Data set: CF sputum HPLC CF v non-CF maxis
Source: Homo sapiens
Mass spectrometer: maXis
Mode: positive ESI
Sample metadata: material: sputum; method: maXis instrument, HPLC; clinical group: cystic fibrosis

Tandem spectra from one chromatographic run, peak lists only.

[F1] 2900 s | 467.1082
dominant [50-100%]: 467.102 | minor [0-15%]: 158.961, 399.171, 227.193, 461.432, 148.069, 197.926, 435.184, 197.974, 226.949, 464.375

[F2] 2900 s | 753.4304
dominant [50-100%]: 685.437, 686.438 | intermediate [15-50%]: 361.273, 164.008, 226.952, 687.441 | minor [0-15%]: 359.252, 362.276, 749.544, 707.500, 390.281, 392.295, 184.075, 750.552

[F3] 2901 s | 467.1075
dominant [50-100%]: 467.101 | minor [0-15%]: 465.214, 226.945, 158.959, 197.970, 129.992

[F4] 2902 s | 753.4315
dominant [50-100%]: 685.434 | intermediate [15-50%]: 686.437, 361.271, 226.952, 687.439 | minor [0-15%]: 164.007, 158.962, 120.966, 359.256, 269.224, 362.280, 613.556, 360.264, 392.290

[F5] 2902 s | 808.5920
dominant [50-100%]: 808.583, 146.981, 184.072 | intermediate [15-50%]: 625.513, 150.127, 749.511, 750.509, 226.947 | minor [0-15%]: 430.907, 626.527, 148.110, 147.983, 143.067, 469.911

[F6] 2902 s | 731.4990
dominant [50-100%]: 687.440, 686.437 | intermediate [15-50%]: 184.072, 339.288 | minor [0-15%]: 337.274, 688.444, 663.456, 226.950, 607.392, 551.334, 665.577, 664.463, 146.979, 338.276

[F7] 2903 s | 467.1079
dominant [50-100%]: 467.102 | minor [0-15%]: 129.985, 158.965, 465.266, 177.094, 225.062, 226.952, 453.133, 55.060, 397.209, 301.068

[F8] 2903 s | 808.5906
dominant [50-100%]: 808.582 | intermediate [15-50%]: 146.981, 749.509, 184.071, 625.517, 750.505, 150.127, 626.519 | minor [0-15%]: 430.909, 226.946, 603.527, 751.507, 362.931, 140.153

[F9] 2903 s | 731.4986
dominant [50-100%]: 687.441, 686.438 | intermediate [15-50%]: 184.074, 339.290, 688.448, 663.453, 551.331 | minor [0-15%]: 685.435, 226.948, 185.074, 607.384, 135.115, 608.397, 337.276

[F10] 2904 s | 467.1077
dominant [50-100%]: 467.101 | minor [0-15%]: 443.012, 158.960, 129.992, 233.126, 464.709, 332.410, 226.948, 465.271, 265.963, 399.177

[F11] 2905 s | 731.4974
dominant [50-100%]: 686.444, 687.443 | intermediate [15-50%]: 184.073, 688.445, 226.949 | minor [0-15%]: 663.453, 337.275, 339.287, 551.324, 666.572, 513.245, 664.474, 175.147, 340.295

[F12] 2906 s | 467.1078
dominant [50-100%]: 467.102 | minor [0-15%]: 244.264, 226.954, 158.963, 301.087, 459.712, 315.750

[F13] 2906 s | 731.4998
dominant [50-100%]: 687.443, 686.437 | intermediate [15-50%]: 688.444, 184.073, 339.292 | minor [0-15%]: 337.276, 663.445, 226.949, 390.279, 607.395, 689.458, 608.413, 665.572, 685.432

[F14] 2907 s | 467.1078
dominant [50-100%]: 467.102 | minor [0-15%]: 158.964, 463.800, 226.952, 399.197, 465.346

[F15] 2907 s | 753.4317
dominant [50-100%]: 685.437, 686.438 | intermediate [15-50%]: 361.274, 164.008, 359.258 | minor [0-15%]: 687.442, 430.912, 750.547, 362.923, 337.276, 94.064, 135.118, 339.288, 120.966

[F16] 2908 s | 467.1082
dominant [50-100%]: 467.103 | minor [0-15%]: 164.928, 298.138, 301.080, 177.073, 254.257, 266.963, 129.995, 330.246, 401.177, 158.968, 226.948

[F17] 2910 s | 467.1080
dominant [50-100%]: 467.102 | minor [0-15%]: 226.949, 158.967, 142.944, 361.030, 244.263, 129.986

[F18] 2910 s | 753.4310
dominant [50-100%]: 685.436 | intermediate [15-50%]: 686.444, 361.272, 164.010 | minor [0-15%]: 226.953, 687.440, 750.529, 203.180, 337.273, 362.276, 613.554, 307.296, 359.256, 392.291

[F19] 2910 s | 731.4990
dominant [50-100%]: 686.440, 687.441 | intermediate [15-50%]: 184.072, 688.449, 685.444, 339.290, 663.455 | minor [0-15%]: 362.929, 226.950, 607.391, 337.267, 608.394, 689.446, 666.570

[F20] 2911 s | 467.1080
dominant [50-100%]: 467.101 | minor [0-15%]: 129.987, 373.851, 465.549, 75.915, 158.962, 465.242, 159.969, 133.102, 226.954

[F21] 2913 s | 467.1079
dominant [50-100%]: 467.101 | minor [0-15%]: 129.985, 243.800, 167.051, 226.945, 197.968, 302.081, 215.131, 226.251, 158.964

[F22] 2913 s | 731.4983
dominant [50-100%]: 687.444, 686.435 | intermediate [15-50%]: 184.074, 688.448, 339.288, 226.949 | minor [0-15%]: 608.398, 337.275, 607.396, 685.424, 689.445, 340.292, 338.277, 155.011

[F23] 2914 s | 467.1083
dominant [50-100%]: 467.102 | minor [0-15%]: 244.275, 195.099, 446.847, 396.348, 158.967, 226.946, 312.951, 398.191, 432.122, 301.076, 412.492, 464.904

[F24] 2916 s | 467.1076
dominant [50-100%]: 467.101 | minor [0-15%]: 129.988, 158.964, 391.794, 421.224, 459.685, 135.078, 244.260, 181.087, 368.446, 465.226, 226.953

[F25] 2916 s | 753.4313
dominant [50-100%]: 685.432, 686.435 | intermediate [15-50%]: 361.272, 164.008, 359.255 | minor [0-15%]: 687.437, 226.951, 362.277, 749.543, 392.285, 203.176, 688.451, 613.557, 750.533

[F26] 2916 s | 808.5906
dominant [50-100%]: 808.580, 184.073, 749.507 | intermediate [15-50%]: 146.982, 625.516, 150.126, 147.030, 226.951 | minor [0-15%]: 603.537, 626.502, 465.246, 744.494, 149.903, 469.920

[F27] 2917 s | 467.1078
dominant [50-100%]: 467.103 | minor [0-15%]: 158.966, 285.276, 456.984, 129.987, 229.203, 264.167, 284.249, 226.955

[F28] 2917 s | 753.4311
dominant [50-100%]: 685.437, 686.444 | intermediate [15-50%]: 361.273, 164.010 | minor [0-15%]: 687.443, 359.259, 337.275, 226.951, 750.540, 307.297, 749.552, 185.133, 362.930, 360.259

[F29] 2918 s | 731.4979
dominant [50-100%]: 687.444, 686.441, 184.073 | intermediate [15-50%]: 688.443, 339.290, 607.389, 663.457 | minor [0-15%]: 340.291, 665.572, 134.104, 391.275, 146.979, 588.540, 664.469

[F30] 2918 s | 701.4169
dominant [50-100%]: 226.952, 339.290 | intermediate [15-50%]: 362.925, 364.261, 337.274, 340.291, 294.938 | minor [0-15%]: 338.277, 279.269, 184.074, 264.263, 430.916, 265.268, 227.957

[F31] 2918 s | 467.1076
dominant [50-100%]: 467.102 | minor [0-15%]: 244.262, 158.965, 380.450, 171.108, 441.448, 270.244, 226.951

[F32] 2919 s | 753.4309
dominant [50-100%]: 685.435, 686.441 | intermediate [15-50%]: 687.446, 361.273 | minor [0-15%]: 164.007, 359.256, 184.078, 750.547, 226.951, 392.300, 751.526, 362.272, 749.541, 430.916

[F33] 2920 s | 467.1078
dominant [50-100%]: 129.990, 226.949, 197.974, 396.329, 272.310, 294.172, 361.001, 244.282, 387.204 | intermediate [15-50%]: 296.006, 399.188, 453.145, 158.959

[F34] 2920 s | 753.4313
dominant [50-100%]: 685.435 | intermediate [15-50%]: 686.441, 361.273, 164.009, 687.444 | minor [0-15%]: 362.277, 392.286, 707.499, 362.927, 184.070, 307.300, 387.292, 121.105, 750.536

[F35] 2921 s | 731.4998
dominant [50-100%]: 687.440, 686.439, 184.074 | intermediate [15-50%]: 339.289, 688.444, 340.283, 226.950 | minor [0-15%]: 337.275, 665.582, 551.319, 689.462, 728.519, 685.436, 185.077

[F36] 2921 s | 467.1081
dominant [50-100%]: 467.101 | minor [0-15%]: 226.955, 129.987, 451.935, 465.359, 254.237, 158.961, 400.253, 399.164, 412.476

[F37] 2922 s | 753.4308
dominant [50-100%]: 685.433, 686.436 | intermediate [15-50%]: 361.271, 164.008, 687.442 | minor [0-15%]: 226.950, 359.256, 707.489, 749.538, 362.920, 146.981, 360.264, 751.590, 340.296

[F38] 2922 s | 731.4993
dominant [50-100%]: 686.433, 687.442 | intermediate [15-50%]: 184.072, 339.291, 688.445, 226.951 | minor [0-15%]: 685.434, 689.460, 146.983, 340.284, 337.274, 607.397, 663.453, 687.558

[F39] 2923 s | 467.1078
dominant [50-100%]: 467.101 | minor [0-15%]: 158.965, 202.025, 448.825, 129.986

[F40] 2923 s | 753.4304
dominant [50-100%]: 685.436, 686.440 | intermediate [15-50%]: 361.271, 226.948, 164.008, 687.441 | minor [0-15%]: 359.255, 184.072, 390.280, 613.556, 750.518, 362.287, 609.525, 203.178

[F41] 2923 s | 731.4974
dominant [50-100%]: 686.436, 687.440 | intermediate [15-50%]: 688.442, 184.074, 339.285, 226.952, 663.449 | minor [0-15%]: 551.324, 607.386, 608.391, 337.275, 340.289, 545.458, 665.570

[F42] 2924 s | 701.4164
dominant [50-100%]: 339.290, 226.951 | intermediate [15-50%]: 337.272, 701.409, 362.926, 340.292, 364.258, 294.937, 338.280, 158.962, 184.072 | minor [0-15%]: 121.098, 430.908, 279.273

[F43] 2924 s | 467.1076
dominant [50-100%]: 226.947, 158.965, 266.284, 244.266, 133.849, 227.952, 453.125

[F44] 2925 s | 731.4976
dominant [50-100%]: 687.441, 686.439, 184.073 | intermediate [15-50%]: 339.292, 226.951, 688.443, 337.274 | minor [0-15%]: 340.293, 587.528, 663.454, 608.401, 665.577, 666.578, 607.385

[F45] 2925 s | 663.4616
dominant [50-100%]: 551.331, 495.263 | intermediate [15-50%]: 496.267, 661.486, 607.391, 552.335, 663.460, 608.389 | minor [0-15%]: 439.198, 553.339, 497.267, 362.919, 440.189, 146.979

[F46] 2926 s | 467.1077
dominant [50-100%]: 467.101 | minor [0-15%]: 129.991, 329.249, 158.962, 329.083

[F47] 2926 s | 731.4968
dominant [50-100%]: 686.436, 687.441 | intermediate [15-50%]: 184.074, 688.443, 339.287, 340.288 | minor [0-15%]: 607.387, 149.132, 337.270, 663.461, 158.963, 185.075, 226.949, 338.278

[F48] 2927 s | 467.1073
dominant [50-100%]: 467.101 | minor [0-15%]: 226.950, 244.261, 129.986, 226.257, 236.132, 158.959, 215.137, 270.204, 389.374

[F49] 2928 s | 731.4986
dominant [50-100%]: 687.443, 686.441 | intermediate [15-50%]: 688.446, 337.276, 184.073, 226.949 | minor [0-15%]: 340.295, 339.291, 685.433, 390.267, 607.404, 704.471, 158.967, 342.302

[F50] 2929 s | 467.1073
dominant [50-100%]: 467.103 | minor [0-15%]: 158.961, 199.128, 90.978, 129.988, 399.171

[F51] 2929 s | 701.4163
dominant [50-100%]: 226.951, 339.289 | intermediate [15-50%]: 701.411, 337.272, 184.071, 340.288, 364.258, 430.915, 362.927 | minor [0-15%]: 294.938, 158.965, 279.265, 264.269, 247.243

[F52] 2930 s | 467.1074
dominant [50-100%]: 467.102 | minor [0-15%]: 158.965, 464.405, 106.092, 142.939, 159.997, 395.879, 129.981, 399.181, 226.955

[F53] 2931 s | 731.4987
dominant [50-100%]: 687.442, 686.442, 184.073 | intermediate [15-50%]: 688.448, 226.951, 337.277 | minor [0-15%]: 339.289, 663.452, 607.391, 146.984, 685.435, 728.508, 390.273, 661.486

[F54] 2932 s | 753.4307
dominant [50-100%]: 685.436 | intermediate [15-50%]: 686.439, 687.436, 164.009, 361.277 | minor [0-15%]: 362.278, 158.966, 751.531, 390.268, 611.544, 226.955, 359.255, 360.247, 146.980

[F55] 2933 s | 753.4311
dominant [50-100%]: 685.437, 686.440 | minor [0-15%]: 361.273, 687.450, 359.254, 164.008, 392.293, 226.948, 362.279, 184.073, 294.319, 107.084, 203.178, 750.531

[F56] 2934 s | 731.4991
dominant [50-100%]: 687.440, 686.441, 184.073 | intermediate [15-50%]: 688.453, 339.288, 226.950 | minor [0-15%]: 337.273, 663.452, 340.296, 685.445, 607.394, 158.961, 705.461, 266.258

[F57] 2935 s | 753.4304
dominant [50-100%]: 685.435, 686.438 | intermediate [15-50%]: 361.271, 164.007, 687.441, 359.262 | minor [0-15%]: 226.949, 707.482, 611.536, 203.179, 133.095, 337.275, 362.925, 146.980

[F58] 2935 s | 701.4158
dominant [50-100%]: 226.951, 339.288 | intermediate [15-50%]: 362.925, 337.273, 701.411, 340.292, 364.261, 158.965, 430.911 | minor [0-15%]: 279.266, 313.272, 338.272, 109.100, 561.508

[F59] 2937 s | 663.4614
dominant [50-100%]: 551.329, 607.385, 661.488 | intermediate [15-50%]: 495.263, 552.330, 663.455, 226.949, 496.263, 608.396 | minor [0-15%]: 497.257, 391.309, 439.203, 513.702, 89.061

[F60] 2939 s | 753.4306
dominant [50-100%]: 685.435, 686.436 | intermediate [15-50%]: 361.269, 687.442, 164.007 | minor [0-15%]: 392.292, 390.280, 184.076, 362.279, 611.534, 359.259, 362.929, 109.100, 613.568
